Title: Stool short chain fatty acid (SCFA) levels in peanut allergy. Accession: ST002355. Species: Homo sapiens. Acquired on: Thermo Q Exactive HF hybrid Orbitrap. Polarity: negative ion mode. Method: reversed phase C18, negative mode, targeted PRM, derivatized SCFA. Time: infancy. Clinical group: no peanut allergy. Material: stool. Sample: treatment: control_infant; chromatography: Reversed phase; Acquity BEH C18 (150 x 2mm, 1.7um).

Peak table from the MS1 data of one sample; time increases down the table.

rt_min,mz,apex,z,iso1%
9.47,190.9468,1.9e4,-,-
9.47,235.8613,1.3e4,-,-
9.47,373.9056,7.9e3,-,-
9.47,191.9313,5.9e3,-,-
9.47,245.0927,5.8e3,-,-
9.47,386.8630,5.2e3,-,-
9.47,244.9854,1.4e4,-,-
9.48,323.1555,1.8e4,-,-
9.48,400.9098,8.7e3,-,-
9.48,438.8744,8.2e3,-,-
9.48,442.0046,2.2e4,-,-
9.49,401.9260,1.8e4,-,-
9.50,298.1565,2.8e4,-,-
9.50,420.9073,2.8e4,-,-
9.50,303.1162,2.8e4,-,-
9.50,369.0812,2.3e4,-,-
9.51,380.0512,3.0e4,-,-
9.51,434.0281,2.3e4,-,-
9.51,278.0937,3.1e4,-,-
9.51,282.9367,2.8e4,-,-
9.51,376.0139,2.6e4,-,-
9.51,174.9971,2.4e4,-,-
9.51,331.0198,2.4e4,-,-
9.51,304.1422,2.4e4,-,-
9.51,196.1167,2.3e4,-,-
9.51,223.1279,2.2e4,-,-
9.51,346.0427,2.2e4,-,-
9.51,379.9225,2.1e4,-,-
9.51,478.2474,1.9e4,-,-
9.52,363.9884,2.7e4,-,-
9.52,488.8947,2.2e4,-,-
9.52,347.0506,1.6e4,-,-
9.55,299.1000,2.9e4,-,-
9.55,274.0782,2.5e4,-,-
9.55,365.9850,2.4e4,-,-
9.55,181.0160,1.5e4,-,-
9.56,397.2212,2.0e4,-,-
9.56,340.0090,1.7e4,-,-
9.56,286.9125,6.1e3,-,-
9.57,433.8371,5.7e3,-,-
9.57,312.1365,2.2e4,-,-
9.57,256.9372,5.7e3,-,-
9.57,226.8997,5.6e3,-,-
9.57,219.9310,5.6e3,-,-
9.57,232.9980,5.4e3,-,-
9.58,266.1308,2.9e4,-,-
9.58,174.9973,1.9e4,-,-
9.58,336.1760,1.8e4,-,-
9.58,227.1287,1.2e4,-,-
9.58,182.9454,6.2e3,-,-
9.58,391.8971,5.0e3,-,-
9.58,272.9444,4.8e3,-,-
9.58,157.0862,4.8e3,-,-
9.59,151.0392,1.2e4,-,-
9.59,168.0295,1.0e4,-,-
9.59,162.8927,7.6e3,-,-
9.59,173.1177,7.3e3,-,-
9.59,308.1565,1.0e4,-,-
9.59,366.8877,5.3e3,-,-
9.59,174.9144,2.0e4,-,-
9.59,469.2270,1.6e4,1,30
9.59,235.8620,1.2e4,-,-
9.59,180.9294,9.3e3,-,-
9.59,379.2342,7.9e3,-,-
9.59,415.8669,5.8e3,-,-
9.59,247.8865,5.1e3,-,-
9.60,347.0115,8.0e3,-,-
9.60,290.8737,6.3e3,-,-
9.60,300.9194,5.9e3,-,-
9.60,222.9834,5.9e3,-,-
9.60,191.9306,5.6e3,-,-
9.60,204.9365,5.4e3,-,-
9.60,294.0735,1.2e4,-,-
9.60,242.1761,8.6e3,-,-
9.61,339.9099,8.0e3,-,-
9.61,200.9328,6.6e3,-,-
9.61,192.9706,5.1e3,-,-
9.62,239.1871,1.1e4,-,-
9.62,462.8796,6.1e3,-,-
9.62,301.9345,5.3e3,-,-
9.62,274.9605,4.8e3,-,-
9.62,174.9960,2.2e4,-,-
9.62,242.8750,9.1e3,-,-
9.62,247.9626,4.9e3,-,-
9.63,171.9800,1.0e4,-,-
9.63,228.9601,7.7e3,-,-
9.63,187.1334,7.2e3,-,-
9.63,243.0117,5.3e3,-,-
9.63,199.0020,5.1e3,-,-
9.63,169.0499,4.8e3,-,-
9.63,235.9918,1.3e4,-,-
9.63,351.9011,6.6e3,-,-
9.63,453.9269,4.9e3,-,-
9.64,174.9975,1.8e4,-,-
9.64,307.1052,1.3e4,-,-
9.64,318.0621,7.9e3,-,-
9.64,489.8301,5.5e3,-,-
9.64,252.9239,2.7e4,-,-
9.64,176.8835,5.9e3,-,-
9.65,261.0995,1.4e4,-,-
9.65,239.0577,8.8e3,-,-
9.65,324.8591,6.2e3,-,-
9.65,275.9064,6.1e3,-,-
9.65,317.8925,5.2e3,-,-
9.65,363.8890,5.0e3,-,-
9.65,311.8521,5.1e3,-,-
9.65,276.9224,4.8e3,-,-
9.66,400.9097,6.8e3,-,-
9.66,187.9339,5.3e3,-,-
9.66,356.9244,5.1e3,-,-
9.66,188.8870,5.0e3,-,-
9.66,307.8752,4.8e3,-,-
9.66,342.9479,5.9e3,-,-
9.66,185.0062,5.3e3,-,-
9.67,199.9359,6.5e3,-,-
9.67,444.8917,5.3e3,-,-
9.67,232.9981,5.2e3,-,-
9.67,339.9117,7.7e3,-,-
9.67,269.9063,5.9e3,-,-
9.67,466.8745,5.7e3,-,-
9.67,166.9259,5.5e3,-,-
9.67,254.9211,5.2e3,-,-
9.67,171.0193,5.2e3,-,-
9.67,206.0568,6.6e3,-,-
9.68,386.8628,6.2e3,-,-
9.68,316.8877,5.3e3,-,-
9.68,199.8990,1.0e4,-,-
9.68,309.0997,9.2e3,-,-
9.68,248.9188,6.8e3,-,-
9.68,358.1575,6.3e3,-,-
9.68,355.8556,5.5e3,-,-
9.68,177.9516,5.0e3,-,-
9.69,381.0885,8.0e3,-,-
9.69,404.1629,7.5e3,-,-
9.69,333.8952,6.2e3,-,-
9.69,397.2212,5.6e3,-,-
9.69,310.8625,5.0e3,-,-
9.70,440.1330,1.7e4,-,-
9.70,375.1851,1.1e4,-,-
9.70,336.1569,1.6e4,-,-
9.70,174.0014,6.1e3,-,-
9.70,172.9819,5.6e3,-,-
9.70,378.0696,7.6e3,-,-
9.71,190.8879,5.6e3,-,-
9.72,166.0138,6.0e3,-,-
9.72,215.0096,2.1e4,-,-
9.72,174.9143,2.1e4,-,-
9.72,235.8616,1.3e4,-,-
9.72,207.8774,5.5e3,-,-
9.72,354.8962,5.0e3,-,-
9.73,453.9270,5.6e3,-,-
9.73,489.8716,5.4e3,-,-
9.73,187.9339,5.2e3,-,-
9.73,363.8763,4.9e3,-,-
9.73,399.1314,2.2e4,1,23
9.73,353.1259,1.6e4,-,-
9.73,180.9292,1.0e4,-,-
9.73,498.2902,7.4e3,-,-
9.73,415.8671,5.7e3,-,-
9.73,248.8903,4.8e3,-,-
9.74,431.2292,8.5e3,-,-
9.74,471.2428,7.4e3,-,-
9.74,389.1029,5.6e3,-,-
9.74,321.1571,5.6e3,-,-
9.74,416.1218,1.1e4,-,-
9.74,159.8931,5.4e3,-,-
9.74,256.8464,5.1e3,-,-
9.74,255.0372,7.3e3,-,-
9.75,323.9007,6.0e3,-,-
9.75,345.0956,4.8e3,-,-
9.76,300.9193,5.3e3,-,-
9.76,231.9555,5.4e3,-,-
9.77,360.1731,3.1e4,1,21
9.77,333.1357,9.7e3,-,-
9.78,423.1690,5.7e3,-,-
9.78,285.0480,1.3e4,-,-
9.79,469.2271,1.1e4,-,-
9.79,229.1445,7.9e3,-,-
9.79,441.8932,5.5e3,-,-
9.79,204.9366,5.2e3,-,-
9.79,272.9444,5.2e3,-,-
9.80,452.3025,1.4e4,-,-
9.80,475.2683,1.3e4,-,-
9.80,481.3177,1.2e4,-,-
9.80,174.9155,1.1e4,-,-
9.80,235.8636,6.9e3,-,-
9.80,423.1294,6.0e3,-,-
9.80,222.8858,6.0e3,-,-
9.80,262.8514,5.6e3,-,-
9.80,271.9021,5.4e3,-,-
9.80,407.2808,2.5e4,1,25
9.80,418.1375,1.6e4,-,-
9.80,166.9259,5.8e3,-,-
9.80,267.1440,4.8e3,-,-
9.81,275.9064,5.5e3,-,-
9.81,413.2010,5.2e3,-,-
9.81,266.1515,1.3e4,-,-
9.81,391.1186,8.5e3,-,-
9.81,345.8645,4.9e3,-,-
9.81,411.8553,5.3e3,-,-
